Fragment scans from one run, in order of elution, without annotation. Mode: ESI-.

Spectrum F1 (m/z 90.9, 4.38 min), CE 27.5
59.0/0.06;71.0/0.09;89.1/0.03;90.9/1.00

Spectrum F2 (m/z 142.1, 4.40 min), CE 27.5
70.8/0.02;86.0/0.01;97.1/0.02;99.1/0.02;100.9/0.02;102.8/0.02;
113.1/0.01;114.9/0.02;123.0/0.02;127.0/0.05;133.1/0.02;142.0/1.00

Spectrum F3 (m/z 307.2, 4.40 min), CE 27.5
231.3/0.03;233.1/0.05;239.3/0.02;245.3/0.04;257.2/0.02;259.1/1.00;
260.2/0.22;261.1/0.92;262.1/0.15;262.9/0.09;279.0/0.08;289.1/0.06

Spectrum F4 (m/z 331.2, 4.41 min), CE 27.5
162.0/0.59;189.1/0.06;243.2/0.35;244.3/0.05;251.1/0.03;253.3/0.04;
269.1/0.74;270.2/0.14;286.3/0.04;287.2/1.00;288.2/0.18;295.3/0.02;
313.2/0.44;314.2/0.12

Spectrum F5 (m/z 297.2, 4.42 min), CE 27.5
210.0/0.02;235.2/1.00;236.3/0.17;253.2/0.02;278.1/0.06;279.2/0.74;
280.2/0.08;281.1/0.04

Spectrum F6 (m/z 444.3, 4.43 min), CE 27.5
128.0/0.74;146.0/1.00;253.2/0.10;271.1/0.43;272.1/0.09;314.5/0.19;
315.3/0.94;316.2/0.27;399.1/0.08;400.3/0.57;401.4/0.21;425.5/0.24;
426.3/0.98;427.3/0.89

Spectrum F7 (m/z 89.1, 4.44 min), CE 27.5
87.9/0.07;88.9/1.00

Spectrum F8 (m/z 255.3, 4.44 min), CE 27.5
179.1/0.12;180.1/0.10;183.1/0.19;192.2/0.10;195.5/0.09;198.2/0.10;
200.8/0.10;211.0/1.00;211.9/0.40;224.2/0.09;236.1/0.30;237.2/0.45;
238.3/0.24;255.3/0.42

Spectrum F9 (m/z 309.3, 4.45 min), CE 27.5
247.2/1.00;248.3/0.16;265.2/0.03;291.2/0.65;292.2/0.10

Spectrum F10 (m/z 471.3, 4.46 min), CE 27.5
333.3/0.13;341.2/0.71;342.4/0.35;362.5/0.14;366.4/0.18;383.4/0.26;
409.5/0.19;426.4/0.46;427.3/0.20;428.4/0.20;452.2/0.79;453.3/1.00;
454.3/0.34;471.1/0.13

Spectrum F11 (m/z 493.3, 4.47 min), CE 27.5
287.1/0.03;329.9/0.03;373.3/0.15;415.0/0.03;432.1/0.05;448.2/0.03;
449.3/0.08;450.5/0.03;471.5/0.03;475.1/1.00;476.2/0.45;493.0/0.06

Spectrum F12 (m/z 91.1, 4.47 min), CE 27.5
58.9/0.04;70.9/0.06;88.9/0.04;91.0/1.00

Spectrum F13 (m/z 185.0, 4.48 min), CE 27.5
89.0/0.53;89.9/0.11;103.1/0.12;113.2/0.07;114.8/0.11;123.0/0.09;
137.2/0.07;140.0/0.40;141.0/1.00;155.0/0.18;155.9/0.06;166.0/0.13;
166.9/0.80;185.1/0.71

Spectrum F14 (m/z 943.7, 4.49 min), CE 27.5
492.4/0.15;618.4/0.35;619.6/0.15;620.4/1.00;621.5/0.35;739.7/0.17;
761.1/0.19;761.9/0.27;838.8/0.11;839.6/0.09;848.8/0.13;870.6/0.35;
871.2/0.28;908.5/0.13

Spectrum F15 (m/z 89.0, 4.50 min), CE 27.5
88.3/0.06;89.0/1.00

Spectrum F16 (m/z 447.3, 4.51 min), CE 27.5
173.0/0.20;317.1/0.06;318.2/0.25;319.2/0.05;328.3/0.25;329.3/0.06;
372.3/1.00;373.4/0.23;385.4/0.05;402.3/0.21;403.3/0.30;404.4/0.07;
428.3/0.13;429.2/0.16

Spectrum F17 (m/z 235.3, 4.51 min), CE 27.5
79.0/1.00;89.1/0.03;96.9/0.08;178.2/0.03;189.1/0.02;190.9/0.12;
192.3/0.03;195.0/0.03;195.9/0.03;206.3/0.02;217.0/0.05;217.7/0.04;
220.2/0.24;221.3/0.03

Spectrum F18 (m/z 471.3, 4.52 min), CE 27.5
162.1/0.13;195.1/0.14;307.9/0.06;384.0/0.08;396.4/0.13;408.5/0.04;
410.5/0.04;411.4/0.03;426.2/0.11;427.5/0.06;439.2/0.03;452.1/0.04;
453.3/1.00;454.2/0.18

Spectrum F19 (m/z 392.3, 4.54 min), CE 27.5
116.0/1.00;210.0/0.05;317.5/0.04;329.8/0.04;333.2/0.06;337.3/0.03;
347.7/0.09;349.2/0.06;350.2/0.08;359.3/0.04;360.9/0.03;373.2/0.11;
374.3/0.05;375.2/0.03

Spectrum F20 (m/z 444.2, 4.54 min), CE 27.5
127.9/0.26;145.9/0.46;181.0/0.06;225.0/0.12;271.1/0.18;314.2/0.24;
315.2/0.26;382.2/0.15;399.6/0.14;400.3/0.66;401.4/0.24;425.1/0.07;
426.2/1.00;427.2/0.21

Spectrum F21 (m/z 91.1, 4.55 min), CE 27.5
59.0/0.06;71.0/0.07;88.9/0.05;91.1/1.00

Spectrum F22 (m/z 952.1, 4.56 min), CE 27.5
925.5/0.02;929.4/0.04;930.1/1.00

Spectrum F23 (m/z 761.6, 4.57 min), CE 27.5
698.9/0.02;743.8/1.00

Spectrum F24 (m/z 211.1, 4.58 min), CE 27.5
148.1/0.02;153.9/1.00;167.1/0.49

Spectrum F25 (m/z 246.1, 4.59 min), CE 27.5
133.0/0.27;134.0/0.02;146.9/0.05;160.0/0.03;182.1/0.03;201.9/0.05;
203.0/0.02;206.9/0.16;218.1/1.00;219.0/0.14

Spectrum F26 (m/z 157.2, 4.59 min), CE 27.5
138.9/0.01;157.0/1.00

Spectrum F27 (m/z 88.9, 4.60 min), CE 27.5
88.9/1.00

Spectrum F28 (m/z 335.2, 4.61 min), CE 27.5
101.0/0.04;187.1/0.06;233.1/0.04;257.1/0.06;272.3/0.03;273.3/0.17;
275.2/0.29;290.1/0.05;291.2/0.15;292.2/0.03;295.0/1.00;304.1/0.03;
316.1/0.08;317.3/0.26

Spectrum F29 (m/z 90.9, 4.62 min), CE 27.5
59.0/0.07;70.9/0.05;89.0/0.04;91.0/1.00

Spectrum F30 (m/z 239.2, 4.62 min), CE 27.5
82.9/0.05;111.0/0.03;128.9/0.69;130.0/0.03;137.1/0.03;155.1/0.04;
177.0/0.03;195.1/0.09;221.1/1.00;222.2/0.09;223.1/0.04

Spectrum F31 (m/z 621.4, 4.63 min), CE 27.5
233.1/0.02;305.1/0.03;487.3/0.02;535.4/1.00;536.4/0.25;559.4/0.68;
560.4/0.23;577.4/0.04;603.4/0.46;604.4/0.17

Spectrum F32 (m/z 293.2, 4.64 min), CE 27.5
221.1/0.24;236.2/1.00

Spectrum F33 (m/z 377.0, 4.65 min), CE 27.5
293.2/0.04;315.0/1.00;358.3/0.02;358.9/0.08;360.0/0.02

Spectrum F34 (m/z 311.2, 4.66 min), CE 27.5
249.3/1.00;250.2/0.06;293.2/0.30;294.2/0.03

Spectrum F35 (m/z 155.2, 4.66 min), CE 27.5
71.0/0.01;111.1/0.02;112.0/0.01;113.0/0.01;114.0/0.01;125.0/0.02;
127.0/0.05;127.9/0.01;136.9/0.03;146.0/0.02;155.2/1.00

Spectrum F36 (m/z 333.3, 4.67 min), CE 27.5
203.0/0.03;205.0/0.10;217.2/0.04;231.2/0.02;259.2/0.03;283.2/0.05;
285.2/0.54;286.4/0.15;287.2/1.00;288.2/0.18;314.2/0.02;315.2/0.07

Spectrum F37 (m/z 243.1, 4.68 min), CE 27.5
125.1/1.00;169.0/0.13

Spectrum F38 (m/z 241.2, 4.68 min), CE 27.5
129.2/0.05;169.1/0.42;170.1/0.14;181.0/0.11;195.1/0.35;196.2/0.09;
197.2/0.19;198.0/0.05;204.8/0.06;222.3/0.13;223.2/1.00;224.2/0.28;
225.1/0.14;241.0/0.14

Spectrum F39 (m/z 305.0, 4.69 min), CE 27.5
249.0/0.03;250.0/0.02;251.1/0.03;261.2/0.04;263.3/0.03;277.0/1.00;
278.2/0.21;305.1/0.02

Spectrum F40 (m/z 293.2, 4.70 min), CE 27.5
193.1/0.31;194.1/0.03;221.1/0.39;236.2/1.00;237.2/0.02;249.0/0.34;
250.2/0.04

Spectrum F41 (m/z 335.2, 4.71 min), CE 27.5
271.3/0.05;273.2/1.00;274.3/0.16;291.2/0.21;292.3/0.04;294.8/0.14;
299.2/0.06;317.2/0.61;318.2/0.13

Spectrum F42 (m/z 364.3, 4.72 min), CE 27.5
246.2/1.00;247.2/0.11;264.1/0.04;290.1/0.11;291.1/0.02;319.1/0.05;
320.2/0.97;321.2/0.14

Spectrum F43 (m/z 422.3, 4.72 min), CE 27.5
124.0/0.47;151.0/0.08;203.0/0.18;232.1/0.29;256.0/0.55;257.1/0.08;
314.2/0.07;316.1/1.00;317.2/0.15;377.1/0.06;378.1/0.08;404.2/0.05;
405.3/0.07;406.2/0.09

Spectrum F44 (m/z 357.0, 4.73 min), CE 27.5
269.0/0.03;295.0/0.20;297.2/0.27;311.5/0.06;312.5/0.13;313.2/0.17;
314.2/1.00;338.0/0.04;339.2/0.26;340.1/0.03

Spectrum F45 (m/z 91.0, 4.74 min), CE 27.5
58.9/0.06;70.9/0.06;88.9/0.03;90.9/1.00

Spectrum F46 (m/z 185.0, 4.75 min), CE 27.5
69.0/0.13;89.0/0.30;97.0/0.17;112.1/0.06;114.9/0.11;123.1/0.09;
140.1/0.21;141.0/0.45;152.7/0.16;154.0/0.07;157.0/0.06;166.4/0.10;
167.1/1.00;185.3/0.52

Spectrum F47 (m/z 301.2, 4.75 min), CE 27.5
227.0/1.00

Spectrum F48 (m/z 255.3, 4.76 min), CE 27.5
83.1/0.10;97.9/0.13;110.8/0.86;154.2/0.13;183.2/0.17;185.1/0.20;
192.1/0.20;193.2/0.17;198.0/0.09;211.1/0.44;236.0/0.14;237.2/0.60;
239.3/0.11;255.2/1.00

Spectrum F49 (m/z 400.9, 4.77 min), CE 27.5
188.9/0.03;192.0/0.03;280.2/0.03;294.8/0.98;295.8/0.08;338.1/0.03;
356.4/0.05;357.2/0.04;358.2/0.04;370.2/0.03;378.0/0.04;382.1/0.05;
383.2/0.05;401.0/1.00

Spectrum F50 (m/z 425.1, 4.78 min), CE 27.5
381.1/1.00;382.1/0.26;407.0/0.02

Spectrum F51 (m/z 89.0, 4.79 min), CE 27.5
88.0/0.03;88.9/1.00

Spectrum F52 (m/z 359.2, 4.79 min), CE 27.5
164.1/0.05;191.0/0.04;203.2/0.06;217.2/0.03;271.3/0.08;272.3/0.04;
281.1/0.05;297.2/1.00;298.2/0.24;315.2/0.74;316.3/0.18;323.3/0.05;
341.2/0.45;342.3/0.11

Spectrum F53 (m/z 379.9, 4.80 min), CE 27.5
347.9/1.00

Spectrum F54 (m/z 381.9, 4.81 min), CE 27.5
337.3/0.02;349.0/0.30;349.9/1.00

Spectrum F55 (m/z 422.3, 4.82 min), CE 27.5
124.0/0.24;150.9/0.03;203.0/0.06;232.0/0.13;233.1/0.02;256.1/0.21;
257.1/0.03;316.1/1.00;317.1/0.13;394.2/0.02;406.2/0.03

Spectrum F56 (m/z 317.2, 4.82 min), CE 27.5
255.2/0.06;273.2/1.00

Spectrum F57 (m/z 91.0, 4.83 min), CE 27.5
59.0/0.05;70.9/0.10;88.9/0.05;91.0/1.00

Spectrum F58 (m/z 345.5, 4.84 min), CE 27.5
271.2/0.05;280.4/0.49;281.4/1.00;282.5/0.56;283.5/0.08;301.4/0.03;
313.2/0.05;324.4/0.17;325.4/0.29;326.5/0.25;327.4/0.05

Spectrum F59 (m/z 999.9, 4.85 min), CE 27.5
980.5/0.22;985.4/1.00

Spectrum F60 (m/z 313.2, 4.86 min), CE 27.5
251.3/1.00;252.3/0.11;295.2/0.37;296.2/0.07

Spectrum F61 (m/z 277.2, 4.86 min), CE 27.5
205.1/0.48;206.2/0.06;221.1/0.07;233.1/1.00;234.2/0.14

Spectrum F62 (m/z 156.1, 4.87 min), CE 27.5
57.8/0.07;100.7/0.06;111.0/0.29;112.0/0.06;113.0/0.24;115.0/0.05;
124.9/0.20;126.9/0.08;137.1/0.42;137.9/0.05;139.1/0.16;141.2/0.05;
147.2/0.05;156.1/1.00

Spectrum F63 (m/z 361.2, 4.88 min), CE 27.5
299.2/1.00;300.3/0.17;317.2/0.23;318.3/0.04;325.1/0.04;343.1/0.43;
344.2/0.08

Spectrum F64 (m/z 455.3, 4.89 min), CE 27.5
323.3/0.18;336.3/0.91;337.4/0.19;340.3/0.60;341.4/0.17;380.2/1.00;
381.3/0.19;393.3/0.84;394.3/0.16;398.3/0.15;411.3/0.67;412.4/0.19;
437.2/0.41;438.3/0.12

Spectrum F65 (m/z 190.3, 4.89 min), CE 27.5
189.3/0.08;190.2/1.00

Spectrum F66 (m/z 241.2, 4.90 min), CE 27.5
83.1/0.04;85.0/0.03;111.0/0.09;128.9/1.00;184.1/0.02;195.1/0.05;
197.1/0.05;221.2/0.03;223.1/0.80;224.1/0.04

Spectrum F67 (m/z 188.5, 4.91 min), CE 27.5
125.1/0.01;169.2/0.05;171.1/0.01;188.2/1.00

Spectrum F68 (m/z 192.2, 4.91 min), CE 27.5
191.2/1.00;192.2/0.20

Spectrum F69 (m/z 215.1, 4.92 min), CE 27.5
169.1/0.34;170.1/0.04;171.2/0.04;179.1/0.07;195.1/0.06;197.1/1.00;
198.1/0.11

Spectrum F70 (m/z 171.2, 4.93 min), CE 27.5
127.1/0.01;153.1/0.01;171.1/1.00

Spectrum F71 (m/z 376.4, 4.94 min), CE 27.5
257.3/0.12;298.5/0.10;301.1/0.27;311.1/0.10;314.2/0.08;331.1/0.06;
332.4/0.13;343.2/0.67;344.2/0.07;357.2/0.16;358.3/1.00;359.2/0.41;
360.2/0.14;361.3/0.09

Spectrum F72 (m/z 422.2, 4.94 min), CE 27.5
123.9/0.42;151.0/0.04;203.0/0.24;229.0/0.03;231.2/0.04;232.0/0.25;
256.1/0.30;257.2/0.05;314.2/0.03;316.1/1.00;317.1/0.16;377.3/0.03;
392.2/0.05;406.3/0.04

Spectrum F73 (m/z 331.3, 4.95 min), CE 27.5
273.1/0.06;313.2/1.00;314.2/0.24;331.2/0.04

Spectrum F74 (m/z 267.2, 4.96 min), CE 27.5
85.0/0.09;157.0/0.20;167.1/0.05;169.2/0.08;179.1/1.00;180.2/0.17;
181.2/0.22;195.2/0.11;204.9/0.07;207.3/0.04;222.1/0.05;223.1/0.41;
224.3/0.09;249.1/0.59

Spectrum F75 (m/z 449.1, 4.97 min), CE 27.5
242.9/0.24;285.2/0.06;355.2/0.07;385.2/1.00;386.2/0.20;404.3/0.05;
419.1/0.03;431.0/0.10;432.3/0.03

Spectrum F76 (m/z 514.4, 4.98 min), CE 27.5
353.3/0.06;354.3/0.02;369.2/0.02;370.3/0.02;371.3/0.03;412.3/0.02;
414.2/0.01;430.3/0.01;450.3/0.01;495.5/0.02;496.3/0.07;497.3/0.03;
512.4/0.02;514.3/1.00

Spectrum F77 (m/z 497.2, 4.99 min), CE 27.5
171.9/0.27;172.9/0.11;341.1/0.02;417.2/1.00;418.3/0.23;479.2/0.05

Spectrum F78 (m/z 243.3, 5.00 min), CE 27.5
97.0/0.05;99.0/0.07;127.0/0.15;197.1/1.00;198.1/0.11;207.1/0.15;
223.1/0.16;224.1/0.09;225.1/0.19;226.2/0.02;243.1/0.09

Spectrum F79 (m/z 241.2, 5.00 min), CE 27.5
81.0/0.02;83.1/0.11;139.1/0.05;157.1/0.26;197.2/0.16;223.1/1.00;
224.2/0.09

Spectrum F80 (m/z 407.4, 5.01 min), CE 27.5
251.3/0.05;289.3/0.11;325.2/0.07;327.3/0.11;328.3/0.03;343.3/0.69;
344.4/0.16;345.3/1.00;346.3/0.20;353.3/0.16;354.4/0.03;371.3/0.11;
372.2/0.03;389.3/0.07

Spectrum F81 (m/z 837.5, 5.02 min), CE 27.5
343.2/0.04;407.3/1.00;408.3/0.19;409.3/0.10;410.4/0.04;411.3/0.30;
412.3/0.06;429.2/0.44;430.3/0.10

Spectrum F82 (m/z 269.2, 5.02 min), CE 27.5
169.0/0.38;170.1/0.02;171.0/0.06;195.2/0.04;197.1/0.02;221.3/0.03;
223.1/0.20;224.1/0.06;225.1/0.03;233.3/0.04;249.2/0.07;251.2/1.00;
252.3/0.08;269.3/0.02

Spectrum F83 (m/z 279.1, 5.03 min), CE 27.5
233.1/0.91;234.1/0.03;235.1/0.04;261.1/1.00;262.1/0.02

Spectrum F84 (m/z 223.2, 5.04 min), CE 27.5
95.9/0.16;97.9/0.04;123.9/0.11;141.1/1.00;195.1/0.05;205.1/0.07;
223.0/0.03

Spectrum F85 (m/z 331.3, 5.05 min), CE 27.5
313.3/1.00;314.3/0.24;331.3/0.05

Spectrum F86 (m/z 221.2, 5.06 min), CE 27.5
123.1/0.05;177.0/1.00;203.1/0.10

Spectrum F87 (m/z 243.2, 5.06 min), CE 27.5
85.0/0.05;141.1/0.14;197.1/1.00;198.1/0.07;199.1/0.03;207.1/0.09;
223.1/0.08;225.1/0.13;243.2/0.02

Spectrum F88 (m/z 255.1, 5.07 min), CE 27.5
97.0/0.03;113.0/0.25;141.1/1.00;157.2/0.02;211.1/0.05;237.1/0.24;
255.3/0.03

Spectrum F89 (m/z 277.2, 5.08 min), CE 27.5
205.1/0.57;233.1/1.00

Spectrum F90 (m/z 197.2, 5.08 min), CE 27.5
83.1/0.01;111.1/0.01;153.1/0.04;154.1/0.01;165.0/0.07;179.1/0.25;
180.1/0.01;181.1/0.01;182.0/0.01;197.1/1.00

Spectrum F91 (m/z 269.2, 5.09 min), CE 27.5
88.0/0.07;127.2/0.12;139.0/0.30;141.0/0.49;142.2/0.07;143.1/0.10;
155.1/0.14;157.1/0.11;223.2/0.13;225.2/1.00;226.2/0.19;250.5/0.20;
251.3/0.99;252.3/0.20

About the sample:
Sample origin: Rattus norvegicus
MS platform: Thermo Q Exactive Orbitrap
Preparation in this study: Brain hemisphere flash frozen in liquid nitrogen; reversed phase ACE Excel 2 C18-PFP column (100 x 2.1 mm, 2 um); Thermo Q Exactive Orbitrap, positive and negative modes.
Method: negative mode, reversed phase C18-PFP
Material: brain tissue
Sample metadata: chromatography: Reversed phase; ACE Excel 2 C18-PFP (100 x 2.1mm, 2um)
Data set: Cocaine administration and withdrawal
